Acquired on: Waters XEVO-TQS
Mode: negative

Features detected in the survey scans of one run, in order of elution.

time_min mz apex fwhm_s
10.98 298.458 1.7e6 24
10.98 285.079 1.5e6 21
11.02 340.709 2.0e6 29
11.02 313.374 1.9e6 32
11.02 252.685 1.6e6 32
11.02 172.852 1.4e6 37
11.07 420.855 2.0e6 32
11.07 77.137 1.7e6 37
11.16 340.645 2.1e6 40
11.16 267.025 2.0e6 66
11.20 241.034 2.0e6 45
11.20 632.284 1.4e6 29
11.24 214.786 1.9e6 40
11.24 241.290 1.7e6 58
11.24 632.348 1.7e6 16
11.24 421.880 1.6e6 24
11.24 160.880 1.4e6 26
11.29 298.394 1.9e6 45
11.33 223.301 1.9e6 24
11.33 180.151 1.8e6 16
11.33 156.847 1.7e6 21
11.38 297.882 2.1e6 71
11.38 253.133 2.1e6 45
11.38 421.176 2.1e6 66
11.38 631.964 2.0e6 32
11.42 268.754 1.9e6 29
11.42 285.207 1.7e6 32
11.46 256.655 1.9e6 13
11.51 421.111 1.9e6 26
11.51 253.069 1.6e6 34
11.55 264.785 2.1e6 42
11.55 299.226 1.8e6 18
11.59 452.158 1.9e6 66
11.59 199.037 1.7e6 13
11.59 119.009 1.5e6 13
11.64 146.667 2.1e6 24
11.64 241.354 1.6e6 21
11.64 480.195 1.6e6 18
11.64 576.084 1.5e6 47
11.68 420.663 2.0e6 24
11.73 420.727 2.1e6 24
11.73 226.886 2.0e6 61
11.73 226.822 1.5e6 32
11.73 180.151 1.4e6 11
11.77 172.596 1.8e6 26
11.77 227.398 1.8e6 45
11.81 327.458 2.1e6 26
11.81 266.641 1.9e6 32
11.81 77.009 1.9e6 21
11.86 479.683 2.1e6 34
11.86 180.087 2.0e6 42
11.86 76.817 1.9e6 42
11.86 280.725 1.8e6 18
11.90 226.950 2.1e6 32
11.90 576.148 2.0e6 42
11.95 147.051 2.1e6 13
11.95 337.060 1.9e6 63
11.99 269.458 1.6e6 18
11.99 310.429 1.5e6 18
12.03 157.103 2.1e6 24
12.08 340.901 2.2e6 150
12.08 199.037 2.1e6 24
12.08 285.015 2.1e6 87
12.08 341.413 2.1e6 32
12.08 179.895 1.7e6 13
12.08 214.914 1.5e6 21
12.12 241.290 2.1e6 21
12.21 284.822 2.1e6 21
12.21 420.727 2.1e6 21
12.21 156.591 2.0e6 24
12.25 266.897 1.9e6 42
12.39 421.176 2.0e6 32
12.39 150.445 2.0e6 16
12.39 172.916 1.7e6 21
12.39 256.975 1.7e6 37
12.47 280.853 2.0e6 26
12.47 575.956 1.7e6 26
12.56 281.301 1.9e6 82
12.65 119.073 1.8e6 21
12.69 240.906 2.1e6 16
12.69 257.295 2.0e6 24
12.69 297.818 1.9e6 16
12.74 146.539 1.7e6 18
12.78 298.266 2.0e6 18
12.78 269.266 1.9e6 21
12.78 267.089 1.8e6 24
12.82 327.330 1.8e6 18
12.87 212.993 2.0e6 16
12.87 576.404 1.6e6 37
12.91 336.996 2.0e6 11
12.91 179.575 1.9e6 42
12.91 266.833 1.8e6 26
12.91 399.027 1.6e6 16
12.96 313.310 2.1e6 16
12.96 297.882 1.8e6 34
13.00 421.176 2.1e6 34
13.00 632.028 1.7e6 13
13.00 227.270 1.3e6 18
13.04 364.971 2.1e6 29
13.04 227.206 2.0e6 32
